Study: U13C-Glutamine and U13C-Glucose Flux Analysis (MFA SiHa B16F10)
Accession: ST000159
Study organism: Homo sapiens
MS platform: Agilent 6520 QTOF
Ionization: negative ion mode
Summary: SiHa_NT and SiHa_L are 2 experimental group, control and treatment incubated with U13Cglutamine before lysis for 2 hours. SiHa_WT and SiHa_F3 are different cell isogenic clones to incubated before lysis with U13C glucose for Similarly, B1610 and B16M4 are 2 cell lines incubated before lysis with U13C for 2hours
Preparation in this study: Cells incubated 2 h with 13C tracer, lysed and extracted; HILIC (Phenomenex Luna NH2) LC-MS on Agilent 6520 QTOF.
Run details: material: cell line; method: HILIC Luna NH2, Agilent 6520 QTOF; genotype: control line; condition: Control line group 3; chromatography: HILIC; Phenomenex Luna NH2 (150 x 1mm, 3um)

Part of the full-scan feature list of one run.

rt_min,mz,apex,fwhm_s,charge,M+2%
19.92,193.054,1.4e3,30,-,-
19.92,276.856,1.1e3,8,-,-
19.94,208.070,1.1e3,56,-,-
19.95,463.990,1.0e3,8,-,-
19.97,447.034,3.1e3,21,-,-
19.97,275.106,1.4e3,92,-,-
19.97,479.973,1.4e3,24,-,-
19.97,285.097,1.3e3,45,-,-
19.97,195.035,1.1e3,12,-,-
19.99,214.909,2.4e3,24,-,-
19.99,332.855,1.4e3,58,-,-
19.99,140.938,1.3e3,25,-,-
20.00,253.019,2.2e3,27,-,-
20.00,249.017,1.8e3,69,-,-
20.00,348.839,1.3e3,20,-,-
20.02,254.884,2.0e3,32,-,-
20.02,177.037,1.3e3,21,-,-
20.04,270.930,2.9e3,5,-,-
20.07,230.862,2.6e3,7,-,-
20.09,354.850,1.1e3,9,-,-
20.10,250.871,1.2e3,20,-,-
20.10,430.823,1.0e3,11,-,-
20.14,253.021,2.0e3,40,-,-
20.15,999.928,1.4e3,7,-,-
20.15,152.933,1.3e3,62,-,-
20.17,557.890,1.2e3,26,-,-
20.17,211.912,1.2e3,16,-,-
20.19,338.896,1.2e3,48,-,-
20.19,170.893,1.0e3,46,-,-
20.20,371.537,2.9e3,26,2,-
20.20,503.956,2.9e3,19,-,-
20.20,433.292,2.1e3,17,-,-
20.20,150.941,1.8e3,8,-,-
20.20,249.021,1.7e3,4,-,-
20.20,322.045,1.4e3,26,-,-
20.22,744.083,1.7e3,18,-,-
20.24,230.910,1.1e3,48,-,-
20.25,402.011,3.4e3,24,-,-
20.25,352.855,2.8e3,9,-,-
20.27,541.914,1.7e3,18,-,-
20.27,580.857,1.1e3,22,-,-
20.29,270.930,2.5e3,8,-,-
20.29,156.986,1.7e3,19,-,-
20.29,480.978,1.1e3,26,-,-
20.29,524.941,1.0e3,11,-,-
20.30,521.925,1.7e3,25,-,-
20.30,522.920,1.3e3,23,-,-
20.30,259.920,1.1e3,5,-,-
20.32,542.898,3.4e3,23,-,-
20.32,440.947,1.5e3,26,-,-
20.32,404.001,1.4e3,18,-,-
20.32,211.916,1.3e3,18,-,-
20.34,525.935,2.9e3,24,-,-
20.34,392.899,2.0e3,12,-,-
20.34,486.989,1.7e3,19,-,-
20.34,354.855,1.7e3,11,-,-
20.34,233.042,1.4e3,18,-,-
20.35,214.912,2.6e3,16,-,-
20.35,489.985,2.5e3,28,-,-
20.35,175.955,1.1e3,33,-,-
20.37,483.967,2.8e3,27,-,-
20.37,558.874,2.4e3,26,-,-
20.37,308.078,2.1e3,105,1,-
20.37,288.910,1.2e3,5,-,-
20.37,410.019,1.1e3,21,-,-
20.39,408.011,2.9e3,30,1,-
20.39,323.029,2.2e3,23,-,-
20.39,526.931,2.0e3,24,-,-
20.39,195.032,1.9e3,51,-,-
20.39,249.019,1.5e3,24,-,-
20.39,485.975,1.4e3,23,-,-
20.39,177.033,1.3e3,19,-,-
20.40,158.927,2.5e3,31,-,-
20.40,564.928,1.1e3,5,-,-
20.42,276.875,1.4e3,22,-,-
20.42,490.988,1.4e3,23,-,-
20.42,251.963,1.3e3,12,-,-
20.42,328.052,1.2e3,41,-,-
20.42,550.946,1.1e3,16,-,-
20.44,158.928,1.9e3,12,-,-
20.44,424.976,1.6e3,24,-,-
20.44,484.969,1.5e3,24,-,-
20.44,272.090,1.1e3,16,-,-
20.45,414.866,1.6e3,13,-,-
20.45,271.882,1.3e3,9,-,-
20.45,157.121,1.1e3,22,-,-
20.45,403.996,1.0e3,14,-,-
20.45,382.550,1.0e3,10,-,-
20.47,529.960,1.9e3,22,-,-
20.47,567.923,1.4e3,34,-,-
20.47,208.071,1.1e3,25,-,-
20.49,392.903,2.0e3,30,1,34
20.49,570.939,1.2e3,30,-,-
20.49,505.459,1.1e3,19,-,-
20.50,286.912,2.7e3,59,-,-
20.50,516.970,1.7e3,15,2,-
20.50,603.900,1.6e3,32,-,-
20.50,509.973,1.5e3,12,-,-
20.50,546.942,1.2e3,21,-,-
20.50,356.849,1.1e3,34,-,-
20.50,645.920,1.1e3,26,-,-
20.52,134.047,3.8e3,32,-,-
20.52,544.944,2.9e3,29,-,-
20.52,663.898,1.2e3,21,-,-
20.52,535.951,1.0e3,21,-,-
20.52,662.899,1.0e3,23,-,-
20.52,428.839,1.0e3,24,-,-
20.54,548.959,3.7e3,29,-,-
20.54,549.947,2.7e3,27,-,-
20.54,330.899,1.9e3,13,1,-
20.54,254.959,1.7e3,66,-,-
20.54,508.993,1.6e3,20,-,-
20.54,312.984,1.4e3,42,-,-
20.54,586.911,1.1e3,8,-,-
20.54,397.914,1.0e3,19,-,-
20.55,191.020,1.2e3,34,-,-
20.55,623.942,1.1e3,31,-,-
20.57,448.001,3.3e3,30,-,-
20.57,661.901,2.3e3,28,-,-
20.57,547.935,1.7e3,19,-,-
20.57,463.978,1.1e3,30,-,-
20.59,507.991,3.2e3,31,-,-
20.59,440.875,1.4e3,32,-,-
20.59,263.994,1.3e3,13,-,-
20.59,550.952,1.3e3,24,-,-
20.59,583.902,1.1e3,25,-,-
20.60,431.038,2.8e3,29,-,-
20.60,532.981,2.3e3,28,-,-
20.60,410.563,1.7e3,23,-,-
20.60,350.459,1.2e3,21,-,-
20.60,271.097,1.2e3,104,-,-
20.60,272.092,1.2e3,16,-,-
20.60,739.882,1.0e3,22,1,-
20.62,263.476,3.1e3,35,1,-
20.62,545.943,2.7e3,29,-,-
20.62,312.898,1.8e3,15,-,-
20.62,398.864,1.4e3,27,-,-
20.62,192.070,1.3e3,16,-,-
20.62,159.893,1.0e3,69,-,-
20.64,293.889,3.2e3,7,-,-
20.64,270.931,2.8e3,16,-,-
20.64,587.972,2.2e3,11,-,-
20.64,511.999,1.6e3,25,-,-
20.64,351.076,1.5e3,25,-,-
20.64,566.924,1.5e3,19,-,-
20.64,371.867,1.3e3,33,-,-
20.65,276.872,1.5e3,11,-,-
20.65,311.468,1.5e3,22,-,-
20.65,275.106,1.2e3,75,-,-
20.65,193.903,1.1e3,14,-,-
20.67,982.999,3.5e3,4,-,-
20.67,880.023,2.8e3,4,-,-
20.67,999.920,2.6e3,5,1,106
20.67,1030.018,1.6e3,7,-,-
20.67,177.035,1.3e3,22,-,-
20.67,312.983,1.3e3,6,-,-
20.69,255.233,1.4e3,71,-,-
20.69,288.907,1.2e3,24,-,-
20.70,416.269,1.3e3,54,-,-
20.70,211.913,1.3e3,22,-,-
20.72,192.949,1.9e3,9,-,-
20.72,348.844,1.2e3,16,-,-
20.72,146.031,1.1e3,12,-,-
20.74,193.051,1.2e3,7,-,-
20.74,332.862,1.1e3,13,-,-
20.75,208.070,1.0e3,40,-,-
20.79,549.952,1.5e3,11,-,-
20.79,158.931,1.0e3,10,-,-
20.80,134.935,1.2e3,74,-,-
20.84,188.903,3.7e3,68,-,-
20.84,253.021,1.7e3,20,-,-
20.84,285.046,1.5e3,74,-,-
20.84,211.916,1.2e3,6,-,-
20.85,272.088,1.0e3,9,-,-
20.87,308.836,2.5e3,75,-,-
20.87,312.837,1.1e3,10,-,-
20.89,311.901,1.6e3,52,-,-
20.92,270.925,2.8e3,7,-,-
20.92,146.027,1.1e3,11,-,-
20.94,1030.013,3.0e3,3,-,-
20.94,276.871,1.3e3,19,-,-
20.94,1033.988,1.1e3,6,-,-
20.95,195.028,1.3e3,5,-,-
20.95,308.885,1.0e3,6,-,-
20.97,214.912,3.0e3,28,-,-
20.97,433.294,2.1e3,161,-,-
20.97,332.868,1.2e3,13,-,-
20.99,374.857,1.2e3,18,-,-
20.99,390.252,1.1e3,49,-,-
21.00,193.052,1.2e3,6,-,-
21.04,475.838,1.2e3,7,-,-
21.04,461.288,1.0e3,63,-,-
21.05,233.044,1.5e3,16,-,-
21.05,348.844,1.3e3,15,-,-
21.07,271.880,1.4e3,52,-,-
21.09,414.862,1.4e3,33,-,-
21.10,249.018,1.5e3,42,-,-
21.10,260.914,1.1e3,8,-,-
21.14,285.098,1.1e3,26,-,-
21.19,254.895,2.0e3,41,-,-
21.19,254.956,1.6e3,22,-,-
21.19,252.866,1.0e3,10,-,-
21.20,312.985,1.1e3,72,-,-
21.20,380.906,1.1e3,10,-,-
21.24,415.935,1.1e3,7,-,-
21.27,150.942,2.1e3,71,-,-
21.27,176.978,2.0e3,31,-,-
21.27,236.864,1.7e3,24,-,-
21.27,248.972,1.6e3,63,-,-
21.27,288.908,1.3e3,20,-,-
21.29,414.869,2.2e3,29,-,-
21.29,175.954,1.2e3,13,-,-
21.29,177.037,1.2e3,15,-,-
21.29,358.878,1.1e3,34,-,-
21.30,416.270,1.3e3,12,-,-
21.32,469.872,1.2e3,18,-,-
21.32,351.951,1.1e3,22,-,-
21.34,176.925,3.2e3,136,-,-
21.34,431.913,2.4e3,24,-,-
21.34,415.941,1.5e3,16,-,-
21.34,196.994,1.1e3,21,-,-
21.34,453.898,1.0e3,21,-,-
21.34,264.007,1.0e3,16,-,-
21.34,463.988,1.0e3,10,-,-
21.35,216.018,1.7e3,19,-,-
21.35,380.903,1.1e3,18,-,-
21.37,330.846,1.5e3,26,-,-
21.37,233.041,1.5e3,7,-,-
21.42,253.023,1.5e3,11,-,-
21.42,211.914,1.4e3,106,-,-
21.42,581.920,1.1e3,25,-,-
21.42,193.903,1.1e3,83,-,-
21.44,260.918,1.3e3,28,-,-
21.44,285.047,1.3e3,20,-,-
21.44,581.915,1.2e3,21,-,-
21.44,428.836,1.1e3,55,-,-
21.45,526.999,3.1e3,25,-,-
21.45,193.054,1.0e3,11,-,-
21.47,257.925,2.1e3,71,-,-
21.47,463.993,1.3e3,19,-,-
21.47,157.122,1.1e3,37,-,-
21.49,543.955,2.4e3,22,-,-
21.49,259.921,1.6e3,65,-,-
21.49,447.032,1.3e3,26,-,-
21.49,254.961,1.2e3,7,-,-
21.50,559.936,1.7e3,25,-,-
21.50,275.880,1.1e3,35,-,-
21.52,442.017,2.5e3,23,-,-
21.52,475.303,1.0e3,37,-,-
21.54,414.866,2.2e3,5,-,-
21.57,308.837,2.1e3,77,-,-
21.57,233.041,1.5e3,9,-,-
21.57,208.070,1.2e3,100,-,-
21.59,413.843,1.0e3,7,-,-
21.59,159.893,1.0e3,36,-,-
21.60,255.235,1.2e3,6,-,-
21.64,272.089,1.3e3,55,-,-
21.64,416.266,1.1e3,17,-,-
21.65,535.810,1.1e3,20,-,-
21.67,236.866,1.5e3,15,-,-
21.67,288.907,1.3e3,14,-,-
21.69,490.799,1.7e3,42,-,-
21.70,188.904,2.5e3,66,-,-
21.72,177.037,1.5e3,11,-,-
21.72,276.879,1.5e3,24,-,-
21.75,358.880,1.0e3,15,-,-
21.77,350.859,3.2e3,180,-,-
21.77,176.982,1.8e3,8,-,-
21.77,254.957,1.6e3,39,-,-
21.77,230.858,1.4e3,10,-,-
21.80,254.903,1.9e3,13,-,-
21.80,416.270,1.3e3,17,-,-
21.80,285.097,1.2e3,25,-,-
21.82,254.899,2.4e3,40,-,-
21.82,275.103,1.2e3,9,-,-
21.82,356.844,1.0e3,26,-,-
21.84,286.912,3.2e3,97,1,-
21.84,330.899,1.8e3,44,-,-
21.84,330.847,1.7e3,25,-,-
21.84,176.980,1.7e3,28,-,-
21.85,157.123,1.2e3,98,-,-
21.85,193.053,1.1e3,26,-,-
21.89,439.872,1.1e3,12,-,-
21.89,432.829,1.0e3,25,-,-
21.90,236.863,1.6e3,7,-,-
21.90,364.889,1.3e3,82,-,-
21.92,285.045,1.1e3,21,-,-
21.94,550.765,1.4e3,33,-,-
21.95,120.033,1.1e3,11,-,-
21.97,134.970,1.6e3,21,-,-
21.97,198.955,1.1e3,15,-,-
21.99,351.859,1.3e3,164,-,-
21.99,196.995,1.0e3,12,-,-
22.02,177.897,1.1e3,34,-,-
22.04,880.015,1.2e3,7,-,-
22.07,374.853,1.7e3,20,-,-
22.09,428.835,1.4e3,34,-,-
22.10,330.847,1.7e3,25,-,-
22.10,249.018,1.7e3,59,-,-
22.10,174.059,1.7e3,83,-,-
22.10,408.819,1.0e3,14,-,-
22.12,288.910,1.7e3,77,-,-
22.15,285.044,1.3e3,17,-,-
22.15,204.913,1.2e3,49,-,-
22.15,198.952,1.2e3,10,-,-
22.17,276.881,1.3e3,10,-,-
22.19,332.866,1.2e3,26,-,-
22.19,441.873,1.2e3,26,-,-
22.20,308.839,1.7e3,11,-,-
22.22,257.925,2.4e3,45,-,-
22.22,208.934,2.0e3,146,-,-
22.22,415.872,1.5e3,33,-,-
22.22,413.872,1.5e3,8,-,-
22.24,307.079,3.3e3,196,-,-
22.24,254.902,2.1e3,42,-,-
22.24,413.823,1.8e3,10,-,-
22.27,195.031,2.3e3,147,-,-
22.27,134.972,2.1e3,115,-,-
22.27,550.770,1.3e3,21,-,-
22.29,254.954,1.4e3,9,-,-
22.29,295.889,1.1e3,52,-,-
22.30,999.921,3.1e3,4,1,89
22.30,880.023,2.6e3,5,-,-
22.30,691.977,1.8e3,5,-,-
22.30,500.837,1.7e3,28,-,-
22.30,1030.013,1.6e3,4,-,-
22.34,188.901,2.2e3,10,-,-
22.34,248.974,1.1e3,6,-,-
22.35,264.008,1.3e3,64,-,-
22.37,272.089,1.3e3,28,-,-
22.39,236.864,1.0e3,13,-,-
22.40,380.904,1.4e3,62,-,-
22.44,314.877,1.2e3,11,-,-
22.44,216.915,1.1e3,18,-,-
22.45,449.290,1.6e3,100,-,-
22.45,260.919,1.6e3,49,-,-
22.47,308.078,2.1e3,136,-,-
22.47,233.045,1.8e3,73,-,-
22.49,253.020,2.0e3,158,-,-
22.49,150.940,1.9e3,29,-,-
22.49,285.047,1.4e3,28,-,-
22.50,177.036,1.4e3,89,-,-
22.52,254.960,1.4e3,9,-,-
22.54,691.973,3.2e3,8,-,-
22.55,141.017,2.9e3,5,-,-
22.55,908.050,1.7e3,8,-,-
22.57,413.825,2.3e3,11,-,-
22.57,413.875,2.0e3,9,-,-
22.57,554.819,1.0e3,21,-,-
22.59,379.910,1.1e3,43,-,-
22.60,296.882,1.1e3,9,-,-
22.62,248.971,1.3e3,17,-,-
22.64,308.839,1.5e3,34,-,-
22.65,514.946,1.0e3,80,-,-
22.65,193.052,1.0e3,25,-,-
22.67,272.087,1.1e3,23,-,-
22.67,230.857,1.0e3,10,-,-
22.69,191.021,1.1e3,55,-,-
22.74,174.058,1.8e3,101,-,-
22.74,416.269,1.3e3,65,-,-
22.74,198.951,1.1e3,6,-,-
22.77,271.880,1.4e3,88,-,-
22.77,356.848,1.2e3,54,-,-
22.79,285.049,1.2e3,28,-,-
22.79,400.863,9.9e2,22,-,-
22.82,193.902,1.0e3,15,-,-
22.84,330.899,2.2e3,64,-,-
22.84,193.054,1.1e3,7,-,-
22.84,159.891,1.1e3,16,-,-
22.87,492.794,1.2e3,9,-,-
22.89,332.868,1.4e3,7,-,-
22.89,554.814,1.3e3,47,-,-
22.89,516.806,1.2e3,6,-,-
22.90,551.802,1.0e3,45,-,-
22.92,339.899,1.6e3,12,-,-
22.94,492.799,1.4e3,133,-,-
22.94,230.859,1.1e3,41,-,-
22.95,233.044,1.6e3,26,-,-
22.99,150.944,1.7e3,12,-,-
22.99,275.103,1.3e3,16,-,-
22.99,248.972,1.1e3,50,-,-
23.00,350.862,2.9e3,13,-,-
23.00,286.912,1.8e3,86,-,-
23.02,186.973,2.5e3,117,1,-
23.02,188.904,1.5e3,47,-,-
23.02,428.837,1.1e3,88,-,-
23.07,260.919,2.2e3,54,-,-
23.07,595.783,1.6e3,8,-,-
23.09,1030.012,2.5e3,5,-,-
23.09,249.017,1.0e3,15,-,-
23.12,312.895,2.8e3,10,-,-
23.15,319.888,1.2e3,45,-,-
23.17,137.936,2.6e3,163,-,-
23.19,330.897,1.7e3,18,-,-
23.19,150.939,1.7e3,69,-,-
23.19,595.796,1.4e3,9,-,-
23.19,264.008,1.3e3,92,-,-
23.19,177.039,1.2e3,15,-,-
23.20,176.927,3.2e3,30,-,-
23.20,248.870,1.4e3,60,-,-
